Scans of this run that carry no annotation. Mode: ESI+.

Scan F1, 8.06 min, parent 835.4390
835.435 100.0; 833.575 4.0; 817.568 4.7; 814.470 4.0; 681.255 5.1; 619.300 4.7; 618.295 5.0; 617.291 12.0; 601.270 4.6; 600.287 11.5; 599.282 12.7; 579.300 4.3; 578.311 4.3; 577.294 4.0; 546.233 6.3; 507.348 4.2; 505.178 3.6; 493.354 4.7; 486.286 20.1; 485.286 18.2; 483.235 4.2; 477.245 3.9; 445.318 3.5; 398.331 4.2; 305.077 5.5; 177.091 13.6; 111.044 7.8; 105.031 13.7

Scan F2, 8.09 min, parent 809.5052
809.500 100.0; 807.564 2.1; 806.533 1.8; 805.551 2.1; 724.436 2.4; 723.429 1.9; 683.354 4.1; 598.282 1.7; 577.300 4.3; 537.307 2.9; 510.307 2.6; 509.314 6.3; 469.238 5.3; 453.224 2.3; 451.235 2.0; 401.210 2.0; 375.216 2.1; 366.140 1.8; 353.301 2.2; 343.147 1.9; 255.116 1.9; 215.124 2.3; 183.097 2.1; 177.089 2.0; 129.051 2.1; 121.101 2.0; 111.044 1.7; 101.058 2.0

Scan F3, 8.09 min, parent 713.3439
713.342 100.0; 709.522 2.8; 677.438 3.7; 521.388 2.6; 441.238 2.7; 439.231 4.4; 417.184 3.8; 399.181 3.2; 379.201 3.0; 378.198 6.7; 377.196 7.7; 366.137 3.2; 365.133 8.5; 353.303 5.8; 313.276 2.9; 309.167 2.7; 273.169 5.8; 245.150 3.2; 230.063 2.6; 227.127 3.4; 201.109 3.0; 196.994 2.9; 178.092 4.0; 177.090 16.9; 147.078 3.7; 129.057 2.8; 111.043 4.5; 105.033 14.8

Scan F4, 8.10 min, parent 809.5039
809.502 100.0; 807.643 1.2; 807.556 2.9; 806.539 1.7; 805.556 2.0; 789.530 1.8; 772.529 1.3; 724.429 2.4; 723.434 3.1; 683.351 5.1; 577.365 3.8; 577.302 2.0; 556.389 1.3; 538.302 1.9; 537.300 1.7; 510.318 1.2; 509.302 3.5; 484.293 1.4; 470.242 2.1; 469.234 4.5; 459.328 1.4; 451.227 1.3; 429.251 1.5; 343.275 1.4; 215.125 1.3; 179.104 1.6; 129.054 1.5; 111.044 2.1

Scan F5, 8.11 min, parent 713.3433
713.341 100.0; 711.515 3.3; 709.488 4.2; 692.359 3.2; 539.396 3.7; 521.384 3.4; 411.192 3.8; 408.235 3.3; 400.181 3.0; 399.180 4.2; 379.203 7.8; 378.199 4.2; 377.191 11.6; 366.131 5.5; 365.134 9.0; 353.301 4.5; 337.103 6.8; 313.274 3.4; 269.054 3.7; 242.157 3.0; 183.098 2.9; 178.096 2.9; 177.090 9.4; 175.008 3.1; 111.043 5.0; 107.090 3.3; 105.033 10.6; 91.055 4.4

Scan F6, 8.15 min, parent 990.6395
990.635 100.0; 987.683 14.2; 975.633 12.3; 973.607 10.6; 909.519 10.6; 869.448 11.0; 763.463 9.7; 723.385 16.8; 695.397 9.4; 669.414 10.6; 655.321 9.7; 629.362 11.9; 616.335 10.3; 559.393 11.6; 495.288 10.6; 415.232 14.8; 341.265 26.8; 327.252 11.9; 269.169 11.0; 215.126 25.2; 207.902 9.4; 202.111 10.3; 201.106 28.7; 151.116 13.9; 130.057 12.3; 129.052 40.6; 111.042 48.4; 101.059 22.6

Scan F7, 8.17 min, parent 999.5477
999.540 17.8; 997.599 21.5; 996.596 56.1; 995.593 43.8; 806.450 8.0; 805.444 12.1; 779.413 13.5; 778.405 44.2; 777.404 100.0; 677.394 8.7; 605.343 12.8; 577.298 10.5; 523.274 7.6; 477.299 10.2; 405.234 7.4; 378.195 7.6; 377.195 26.7; 255.158 16.2; 201.109 21.6; 183.100 12.4; 178.095 7.9; 177.089 61.2; 137.094 9.3; 137.034 8.0; 129.053 8.8; 123.043 10.7; 111.042 30.6; 105.031 19.0

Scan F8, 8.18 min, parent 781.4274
781.427 100.0; 779.370 7.2; 778.538 7.0; 760.469 7.0; 628.355 7.0; 434.327 7.5; 406.244 8.4; 405.235 14.5; 379.206 9.7; 378.197 9.5; 377.193 13.4; 365.134 8.1; 363.239 7.0; 311.212 7.0; 266.083 9.2; 265.079 33.7; 247.064 10.9; 203.052 7.0; 197.149 7.2; 177.088 20.1; 175.144 7.0; 175.025 7.0; 141.108 7.5; 137.091 8.1; 124.046 6.7; 107.044 6.7; 106.035 7.5; 105.032 15.9

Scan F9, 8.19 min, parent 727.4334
725.600 3.7; 709.494 3.1; 647.470 3.3; 482.344 3.7; 472.256 4.5; 453.251 3.8; 451.236 3.9; 429.266 3.0; 425.231 3.4; 367.136 3.9; 366.137 24.8; 365.135 100.0; 363.304 5.6; 245.137 3.1; 227.131 5.1; 223.144 5.9; 205.120 3.0; 141.161 11.7

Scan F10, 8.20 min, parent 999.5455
999.545 18.3; 997.606 26.1; 996.596 45.5; 995.591 38.0; 780.407 6.9; 779.407 15.1; 778.408 50.3; 777.404 100.0; 677.399 8.2; 665.301 6.0; 606.329 6.6; 578.301 12.1; 477.297 11.0; 405.235 9.6; 378.200 12.1; 377.191 18.5; 337.130 9.2; 273.169 9.6; 265.081 6.0; 255.159 18.8; 201.113 28.6; 183.098 8.2; 177.089 39.1; 137.035 6.4; 129.058 10.5; 111.044 18.5; 105.032 18.3; 101.060 6.9

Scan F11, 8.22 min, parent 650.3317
601.317 4.5; 577.298 3.9; 428.239 6.2; 401.214 10.6; 378.198 10.9; 377.193 27.2; 328.692 4.5; 328.186 4.6; 327.255 6.4; 273.166 4.9; 255.158 4.7; 228.133 4.7; 202.114 3.4; 201.111 20.8; 178.093 15.1; 177.090 100.0; 129.053 4.7; 123.045 3.6; 111.044 7.6; 109.103 3.2; 105.033 7.2

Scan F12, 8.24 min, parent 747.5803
747.577 7.6; 648.467 7.9; 647.467 10.9; 387.288 4.5; 386.287 16.9; 385.283 100.0; 245.126 5.3

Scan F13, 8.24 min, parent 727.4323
647.465 6.4; 367.141 3.8; 366.139 18.8; 365.135 100.0; 363.300 8.9; 223.143 11.4; 141.162 7.6

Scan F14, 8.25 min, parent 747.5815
747.578 6.8; 745.544 3.1; 648.473 7.9; 647.469 13.9; 629.461 4.4; 403.297 3.3; 387.289 3.4; 386.286 23.4; 385.283 100.0

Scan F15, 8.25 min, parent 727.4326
725.580 5.2; 647.470 8.7; 366.138 31.6; 365.135 100.0; 364.306 3.5; 363.301 13.1; 223.146 8.5; 141.162 18.6

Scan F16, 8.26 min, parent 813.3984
813.392 100.0; 811.580 7.8; 811.531 8.3; 736.517 8.8; 735.514 6.8; 687.532 7.8; 652.509 7.3; 601.317 7.0; 547.381 7.8; 451.336 9.0; 447.376 7.3; 406.384 6.8; 399.175 9.3; 377.183 10.0; 363.304 7.0; 308.172 6.5; 297.043 12.2; 261.028 10.7; 240.151 7.8; 227.115 10.5; 178.092 11.0; 177.090 56.2; 141.113 19.8; 123.044 14.7; 112.085 7.5; 111.043 10.5; 106.037 13.7; 105.032 45.0

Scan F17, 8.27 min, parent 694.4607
694.456 100.0; 692.497 11.2; 691.489 7.8; 691.435 10.6; 679.469 8.6; 627.533 5.6; 585.335 8.9; 509.394 6.0; 485.368 7.3; 466.401 5.4; 437.217 5.4; 415.232 7.1; 337.102 30.0; 332.155 5.6; 295.260 5.4; 285.206 8.4; 227.127 7.6; 211.097 6.7; 183.035 5.0; 177.090 11.9; 171.100 5.2; 157.078 5.0; 141.065 5.2; 139.115 5.2; 111.041 8.9; 109.099 5.4; 107.083 7.3; 89.058 5.4

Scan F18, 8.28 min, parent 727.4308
725.593 4.9; 648.469 4.5; 647.470 7.7; 483.373 4.3; 469.253 4.8; 397.227 3.6; 367.143 3.9; 366.138 27.5; 365.135 100.0; 364.303 5.8; 363.302 14.7; 300.158 3.4; 227.125 3.5; 223.143 15.1; 141.163 10.0

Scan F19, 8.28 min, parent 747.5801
747.578 6.8; 649.477 3.5; 648.475 6.1; 647.468 32.0; 630.468 5.8; 629.456 6.7; 387.290 3.7; 386.286 28.3; 385.283 100.0; 365.138 3.3; 298.739 4.7; 245.127 3.4; 177.088 4.8; 117.092 3.5

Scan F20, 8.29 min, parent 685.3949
685.392 100.0; 683.486 2.7; 683.370 3.6; 682.568 2.5; 682.428 3.1; 665.400 2.4; 653.457 3.5; 647.461 2.3; 633.453 2.2; 603.438 3.1; 545.232 3.2; 529.281 2.0; 483.360 4.7; 415.234 4.7; 397.219 4.5; 385.282 2.3; 378.197 2.0; 377.198 2.8; 371.233 3.0; 342.263 2.4; 341.265 2.9; 325.200 3.8; 322.107 3.4; 321.111 3.9; 227.125 5.3; 212.161 2.0; 177.089 10.8; 111.044 5.1

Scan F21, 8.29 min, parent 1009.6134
1009.604 100.0; 1006.662 2.7; 1005.649 4.4; 937.571 2.1; 924.526 2.3; 912.631 2.2; 911.635 3.5; 885.461 2.4; 884.464 1.8; 883.460 8.6; 778.484 1.8; 777.481 2.0; 777.398 2.0; 737.401 3.0; 709.408 2.4; 670.350 1.8; 670.311 1.8; 669.344 2.1; 564.349 2.0; 523.282 3.1; 456.224 3.0; 341.267 2.3; 216.128 1.7; 215.126 2.7; 201.113 2.2; 129.054 2.5; 121.101 1.6; 101.058 2.6

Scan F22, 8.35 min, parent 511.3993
511.397 100.0; 509.378 9.0; 508.369 10.2; 507.087 6.2; 502.932 5.7; 493.379 6.0; 488.212 5.2; 446.417 5.0; 406.244 5.7; 371.267 5.2; 331.148 5.2; 267.260 5.5; 265.162 5.0; 260.139 6.0; 251.153 5.2; 241.150 5.0; 236.113 5.7; 227.125 9.2; 219.206 5.5; 214.152 5.5; 190.118 5.2; 189.116 7.5; 177.090 8.2; 175.129 11.0; 172.102 5.0; 144.085 5.0; 123.019 5.5; 102.090 5.7

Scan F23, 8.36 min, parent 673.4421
673.441 100.0; 671.514 5.7; 670.525 4.3; 670.417 5.3; 533.286 6.2; 483.364 3.9; 401.211 5.4; 395.273 8.3; 393.128 11.7; 383.214 5.7; 353.155 4.0; 328.185 7.2; 314.163 4.0; 313.161 19.2; 298.097 5.4; 297.094 5.7; 295.149 4.4; 283.255 5.2; 274.173 4.4; 273.170 15.5; 227.127 4.5; 201.108 5.8; 193.023 8.8; 183.099 5.7; 177.090 5.3; 175.012 15.9; 112.046 3.7; 111.042 9.0

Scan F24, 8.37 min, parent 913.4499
913.447 100.0; 911.619 4.5; 910.637 4.7; 894.466 4.5; 893.465 7.4; 677.401 3.9; 618.303 5.6; 617.297 6.9; 600.286 10.1; 599.279 31.5; 591.425 3.6; 579.299 8.3; 578.302 7.8; 577.298 6.6; 527.220 16.0; 498.270 7.5; 477.239 4.5; 423.204 5.7; 399.172 5.1; 397.109 6.3; 345.139 5.3; 201.110 5.4; 183.103 3.8; 178.088 4.2; 177.090 17.8; 129.056 4.1; 111.042 6.5; 105.033 16.0

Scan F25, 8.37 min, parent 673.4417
673.439 100.0; 671.433 4.4; 670.487 4.9; 651.473 3.6; 628.843 4.2; 595.414 3.1; 535.430 3.2; 533.282 5.5; 393.128 8.2; 353.156 5.1; 315.159 3.4; 314.163 4.6; 313.272 4.5; 313.163 13.1; 297.094 6.2; 295.150 11.4; 283.261 4.2; 279.088 5.2; 273.171 3.9; 205.079 4.6; 201.116 3.9; 193.119 3.3; 183.099 3.2; 153.032 3.1; 147.059 3.1; 141.117 3.0; 129.055 4.5; 111.041 9.7

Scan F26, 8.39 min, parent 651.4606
651.452 19.6; 649.462 7.2; 648.454 9.4; 635.435 7.5; 634.451 22.8; 633.447 29.0; 617.488 6.4; 596.441 7.2; 561.385 8.0; 493.295 11.5; 410.221 8.0; 355.213 8.9; 282.274 6.4; 274.170 18.0; 273.169 100.0; 269.097 7.0; 235.097 6.4; 206.078 6.7; 205.086 6.4; 201.106 11.3; 183.097 7.0; 176.116 7.2; 165.051 7.5; 129.054 13.9; 117.066 6.7; 113.050 6.2; 111.044 23.6; 105.036 10.7

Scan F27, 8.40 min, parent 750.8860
689.359 7.2; 601.312 5.6; 589.813 10.7; 589.318 8.2; 577.296 14.3; 529.257 5.7; 528.798 6.7; 523.247 6.6; 428.744 8.4; 428.242 5.6; 402.214 6.2; 401.214 19.2; 378.200 11.3; 377.193 66.5; 328.686 5.7; 328.191 9.7; 323.147 5.4; 273.164 5.9; 255.157 10.2; 228.135 6.2; 201.110 21.2; 178.093 10.3; 177.089 100.0; 175.130 6.0; 173.152 6.9; 115.111 6.2; 111.042 5.7; 105.034 7.7

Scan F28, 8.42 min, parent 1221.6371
1221.628 100.0; 1218.678 3.5; 1217.683 3.6; 1216.693 2.6; 1200.669 2.4; 1083.478 2.5; 1082.471 3.7; 1081.475 6.0; 1018.506 4.6; 1017.501 8.1; 1002.491 2.8; 1001.496 6.8; 1000.494 16.0; 999.491 32.0; 978.512 2.5; 883.445 2.7; 800.385 3.4; 745.341 2.8; 677.348 2.2; 646.337 2.8; 645.341 2.3; 499.275 3.0; 383.207 3.0; 377.193 5.1; 273.167 2.3; 255.157 2.9; 201.113 4.0; 177.090 5.6

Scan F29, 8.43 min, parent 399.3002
399.298 100.0; 397.365 10.4; 384.328 5.9; 350.169 7.4; 346.351 6.8; 329.291 5.9; 329.169 5.9; 302.180 7.1; 279.242 7.1; 269.094 6.8; 267.222 5.6; 259.146 11.9; 256.229 5.6; 249.253 6.5; 247.127 5.6; 245.127 19.3; 239.236 8.6; 221.236 6.8; 199.069 7.1; 173.129 7.1; 163.077 7.7; 151.150 5.6; 136.134 6.5; 129.990 8.0; 125.056 6.5; 123.113 6.2; 104.973 6.8; 101.060 6.5

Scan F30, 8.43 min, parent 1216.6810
1216.674 48.7; 1211.733 14.8; 1201.645 12.2; 1200.637 42.2; 1199.658 31.7; 1081.478 15.2; 1017.493 29.6; 1000.494 22.6; 999.491 100.0; 977.502 55.7; 845.446 13.5; 800.402 13.5; 799.384 16.1; 745.321 13.5; 699.372 12.2; 601.334 16.5; 423.189 12.2; 402.223 17.8; 401.216 12.2; 377.194 40.0; 273.174 12.2; 265.080 14.8; 255.156 33.5; 228.192 11.7; 201.112 29.6; 183.099 21.7; 177.088 49.6; 111.045 26.5

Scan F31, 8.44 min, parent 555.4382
553.386 14.0; 541.410 8.3; 535.448 12.2; 523.404 9.8; 366.264 27.1; 323.290 7.7; 309.279 13.7; 263.161 12.2; 257.101 9.8; 255.138 18.2; 254.137 77.1; 250.264 7.4; 238.132 8.6; 237.130 11.3; 236.125 100.0; 234.113 13.7; 199.057 16.4; 190.120 8.9; 181.050 13.1; 163.113 13.1; 148.117 7.7; 137.061 7.4; 121.098 14.0; 121.065 11.9; 119.085 7.7; 109.063 11.6; 103.055 8.9; 95.086 8.0

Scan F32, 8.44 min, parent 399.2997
399.300 100.0; 397.370 18.8; 397.329 6.0; 396.367 24.4; 382.273 4.1; 365.349 3.9; 316.301 4.7; 290.283 3.8; 287.236 3.9; 257.226 7.5; 256.214 3.8; 246.131 4.3; 245.126 12.4; 229.199 4.1; 220.067 3.9; 211.202 4.3; 201.119 4.1; 175.110 7.3; 161.156 3.9; 159.121 3.9; 158.099 4.5; 148.119 3.9; 148.049 3.8; 147.113 6.8; 145.099 3.8; 135.125 4.5; 131.108 4.5; 106.074 4.1

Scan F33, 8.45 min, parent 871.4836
871.479 100.0; 868.660 4.4; 867.642 4.8; 749.435 5.0; 719.448 4.6; 599.280 5.9; 582.338 4.6; 578.779 4.6; 578.296 6.8; 563.370 4.6; 560.403 6.1; 545.238 10.1; 512.384 5.3; 495.289 6.4; 477.352 6.4; 477.318 5.3; 417.182 6.1; 413.372 5.0; 385.233 4.2; 263.194 7.4; 227.133 4.4; 201.111 7.0; 200.139 5.0; 196.104 4.4; 178.094 7.2; 177.088 11.2; 130.061 5.0; 129.051 5.1

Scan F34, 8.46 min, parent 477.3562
477.352 100.0; 475.355 21.9; 474.349 24.1; 455.257 7.1; 435.358 9.6; 435.301 6.4; 376.214 10.6; 293.255 7.1; 287.243 7.7; 252.127 7.4; 241.184 7.1; 239.141 7.7; 205.077 7.1; 199.167 6.8; 199.142 6.8; 196.040 7.1; 195.044 7.4; 177.088 7.7; 175.010 7.4; 154.122 6.8; 149.062 7.7; 149.021 8.0; 147.121 11.9; 135.018 6.4; 127.112 6.4; 125.096 7.1; 95.095 6.4; 95.051 8.4

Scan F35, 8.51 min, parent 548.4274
548.423 100.0; 543.388 9.8; 542.892 16.7; 542.392 21.6; 541.423 9.3; 540.931 9.6; 540.415 19.4; 539.910 86.3; 535.363 12.3; 533.458 12.8; 531.401 11.2; 356.782 8.2; 349.255 7.6; 347.273 8.7; 328.194 7.1; 298.738 12.6; 295.225 8.7; 277.213 13.9; 244.166 7.1; 239.232 12.6; 233.176 7.6; 231.191 11.2; 211.131 11.2; 195.136 17.5; 175.130 11.7; 173.153 27.9; 133.096 9.3; 117.089 11.7

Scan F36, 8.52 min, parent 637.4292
637.427 100.0; 635.452 13.6; 578.458 13.6; 577.457 11.0; 411.361 9.4; 393.359 7.8; 379.243 7.8; 377.199 9.1; 335.192 16.9; 317.224 9.4; 303.211 7.8; 295.230 8.4; 292.149 8.4; 284.267 9.4; 281.223 8.8; 261.109 7.8; 259.165 8.8; 251.181 8.4; 231.148 8.4; 228.171 8.4; 223.142 8.4; 194.992 8.1; 177.099 9.1; 166.092 8.8; 123.074 7.5; 122.068 7.8; 121.103 8.1; 98.071 7.5

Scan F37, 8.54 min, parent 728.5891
728.586 93.1; 726.576 16.9; 726.513 12.9; 711.557 23.5; 709.484 18.2; 692.561 10.3; 692.493 16.0; 691.474 13.8; 570.480 10.0; 522.389 11.9; 521.379 26.3; 484.377 13.2; 483.362 10.7; 454.256 16.9; 453.247 29.2; 341.339 13.8; 339.103 17.2; 338.104 20.7; 337.103 100.0; 249.112 19.1; 228.132 20.1; 227.128 33.2; 177.109 10.0; 163.112 18.8; 145.099 12.9; 135.117 12.2; 133.084 14.1; 125.096 10.0

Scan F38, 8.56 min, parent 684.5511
684.560 100.0; 682.558 10.1; 668.536 13.1; 667.533 31.4; 651.531 8.3; 650.505 7.7; 632.498 10.9; 631.488 8.9; 540.401 8.5; 521.365 11.1; 519.407 19.0; 489.354 10.3; 411.354 7.9; 369.265 12.7; 355.281 25.0; 351.249 14.7; 337.272 8.3; 313.157 10.7; 295.222 15.3; 277.214 15.1; 263.227 7.9; 245.221 8.9; 229.146 8.3; 227.129 8.1; 221.139 9.3; 193.019 7.5; 161.128 9.7; 121.099 7.5

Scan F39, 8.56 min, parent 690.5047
690.500 100.0; 688.461 33.1; 687.512 14.9; 687.453 47.6; 677.423 12.6; 670.545 10.8; 635.517 10.4; 589.388 11.5; 507.366 8.9; 505.238 11.5; 439.271 13.8; 413.275 8.5; 401.223 8.5; 378.203 12.6; 377.195 23.0; 355.284 22.7; 345.206 9.7; 335.213 8.5; 314.158 8.5; 296.151 8.5; 273.166 8.5; 177.088 53.5; 152.112 9.3; 141.110 28.2; 123.116 9.3; 111.041 20.8; 105.034 8.2; 99.042 8.5

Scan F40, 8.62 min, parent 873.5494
873.545 100.0; 871.544 6.0; 834.558 5.2; 734.404 4.3; 733.388 5.5; 711.684 5.2; 593.230 10.9; 533.380 6.0; 514.266 13.6; 513.266 42.3; 497.259 4.5; 496.259 10.9; 495.258 31.4; 481.428 4.2; 474.279 11.9; 473.273 4.2; 441.208 7.1; 424.198 6.3; 423.198 27.6; 401.214 5.4; 351.138 4.1; 321.067 4.2; 295.148 4.9; 274.226 4.2; 273.165 7.6; 201.110 7.6; 175.012 9.8; 111.044 5.5

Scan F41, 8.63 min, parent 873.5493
873.544 100.0; 871.511 7.6; 853.559 5.2; 734.385 5.8; 733.387 16.5; 594.231 5.9; 593.230 10.3; 575.222 4.2; 533.378 17.4; 514.266 12.2; 513.268 31.7; 496.258 8.4; 495.257 45.5; 461.227 4.5; 441.208 5.6; 429.371 7.1; 424.200 8.2; 423.197 22.4; 379.213 4.8; 365.130 4.9; 321.071 5.4; 273.170 3.8; 201.111 5.3; 177.090 4.6; 175.011 13.0; 153.025 4.2; 129.055 5.0; 111.043 7.4

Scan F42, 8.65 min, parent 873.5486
873.544 100.0; 869.617 5.4; 852.562 5.0; 835.561 6.4; 834.558 3.7; 733.383 5.7; 594.238 3.6; 593.230 9.8; 575.218 3.7; 533.378 9.6; 514.266 6.2; 513.267 32.2; 497.257 5.1; 496.263 8.1; 495.257 47.7; 473.269 4.7; 442.308 3.9; 429.370 4.0; 424.205 4.5; 423.196 23.1; 273.166 5.1; 241.102 3.6; 193.021 5.7; 176.016 3.9; 175.014 4.2; 139.113 3.8; 129.053 4.8; 111.042 4.1

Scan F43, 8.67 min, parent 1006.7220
1006.721 100.0; 1003.715 7.7; 1003.599 9.4; 1002.606 16.6; 989.686 7.7; 699.444 15.1; 663.479 8.7; 646.477 9.1; 645.475 12.5; 629.477 8.9; 627.452 10.8; 561.382 8.9; 533.381 7.9; 524.357 8.2; 369.265 10.8; 351.244 9.9; 349.197 31.5; 309.276 14.7; 296.226 11.1; 295.226 15.4; 277.213 24.3; 221.154 9.1; 163.111 10.3; 131.078 8.9; 129.069 10.1; 125.097 8.4; 119.084 9.4; 105.068 7.9

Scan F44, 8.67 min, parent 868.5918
866.582 20.8; 865.547 20.8; 853.561 23.7; 852.563 37.1; 851.559 97.9; 834.561 42.8; 833.554 100.0; 733.390 19.6; 513.267 48.6; 495.257 64.1; 474.272 35.1; 473.271 95.9; 429.374 18.8; 426.350 19.2; 425.360 41.6; 423.200 47.3; 401.215 28.6; 375.118 18.0; 321.066 16.7; 273.171 37.5; 256.153 19.2; 255.160 16.7; 202.117 16.7; 201.111 38.8; 183.104 30.2; 175.011 21.2; 129.054 22.4; 111.044 51.4

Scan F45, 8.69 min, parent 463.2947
463.293 100.0; 461.345 5.8; 461.288 3.0; 449.392 4.3; 448.406 10.5; 447.401 19.8; 443.357 4.7; 426.351 5.6; 421.331 3.7; 383.362 4.1; 350.255 4.3; 339.156 4.7; 337.150 11.4; 325.141 4.3; 323.143 6.9; 300.162 4.7; 211.241 4.9; 197.000 3.7; 195.122 4.5; 177.110 9.0; 157.086 10.8; 133.085 4.9

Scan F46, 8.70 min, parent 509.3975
509.394 100.0; 507.347 5.6; 493.389 15.0; 491.432 5.2; 465.381 5.1; 465.351 5.2; 383.246 12.5; 379.294 12.5; 370.244 7.8; 369.237 57.9; 313.306 12.3; 299.247 5.7; 243.096 30.2; 239.138 19.1; 229.081 13.5; 209.116 13.5; 208.098 7.4; 193.120 7.9; 189.091 7.8; 178.091 6.9; 177.089 15.7; 145.120 8.6; 141.162 8.8; 132.110 8.3; 131.106 42.3; 117.068 6.9; 105.031 5.9; 98.983 19.4

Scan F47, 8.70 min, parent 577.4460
577.444 100.0; 575.391 3.7; 572.443 3.7; 571.911 4.3; 571.416 5.4; 569.935 15.5; 569.439 15.6; 568.934 31.4; 443.296 4.3; 429.282 6.5; 389.243 3.8; 365.137 3.5; 337.302 4.0; 311.212 4.0; 277.215 4.2; 270.219 3.6; 269.721 4.5; 250.199 4.2; 241.198 6.1; 231.195 7.2; 227.200 9.3; 199.167 3.9; 175.129 5.2; 173.152 6.8; 141.115 4.2; 117.089 8.0; 115.110 7.5; 109.099 4.8

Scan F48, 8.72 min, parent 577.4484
577.446 100.0; 572.409 4.2; 571.914 6.5; 571.410 11.8; 570.429 4.6; 569.929 14.3; 569.436 37.3; 568.930 30.3; 562.517 4.4; 446.317 3.4; 385.806 4.8; 341.305 3.5; 337.101 4.2; 299.743 3.4; 299.240 4.2; 298.741 4.8; 293.215 4.2; 289.235 6.1; 270.214 4.0; 269.719 8.3; 233.174 7.9; 231.195 4.3; 175.136 7.7; 174.154 4.1; 173.151 15.9; 141.115 3.7; 117.089 9.4; 115.110 9.9

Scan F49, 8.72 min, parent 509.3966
509.395 100.0; 507.396 5.8; 493.384 6.6; 478.375 8.7; 445.385 5.0; 384.259 5.4; 383.257 13.5; 379.292 14.3; 370.237 13.3; 369.238 42.0; 257.098 5.0; 244.103 6.4; 243.097 20.5; 240.141 4.6; 239.138 9.1; 229.078 13.0; 207.099 6.8; 197.054 7.2; 195.097 5.0; 189.090 8.7; 178.090 4.8; 177.102 5.2; 161.095 5.2; 141.163 12.8; 131.105 33.1; 121.106 5.4; 121.062 5.2; 98.983 11.2

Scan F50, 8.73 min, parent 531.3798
531.376 100.0; 528.458 2.1; 515.300 2.2; 496.402 2.6; 495.395 3.2; 494.388 4.6; 493.382 5.0; 453.384 2.7; 393.223 2.3; 391.226 2.7; 361.253 2.1; 283.257 2.5; 265.078 4.2; 263.253 2.6; 251.064 2.2; 235.134 2.6; 212.173 2.7; 201.127 2.1; 191.001 2.6; 186.117 2.3; 185.113 6.2; 179.089 2.5; 175.007 2.2; 172.102 2.1; 171.093 2.1; 169.083 2.4; 142.106 2.1; 142.078 2.5

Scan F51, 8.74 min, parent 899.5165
899.513 100.0; 897.721 3.8; 896.727 4.1; 896.557 3.9; 895.576 3.3; 778.476 3.9; 777.476 5.4; 746.336 2.9; 745.340 8.2; 725.446 2.6; 599.279 4.3; 578.302 3.6; 545.236 5.8; 523.325 4.2; 463.296 5.0; 356.286 3.1; 345.125 2.9; 303.163 2.8; 284.262 3.1; 283.264 2.6; 255.160 2.9; 178.092 5.4; 177.090 12.5; 175.011 5.3; 129.050 2.9; 111.042 3.6; 106.036 3.3; 105.032 5.3

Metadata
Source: Homo sapiens
Mass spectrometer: maXis
Material: skin swab
Project: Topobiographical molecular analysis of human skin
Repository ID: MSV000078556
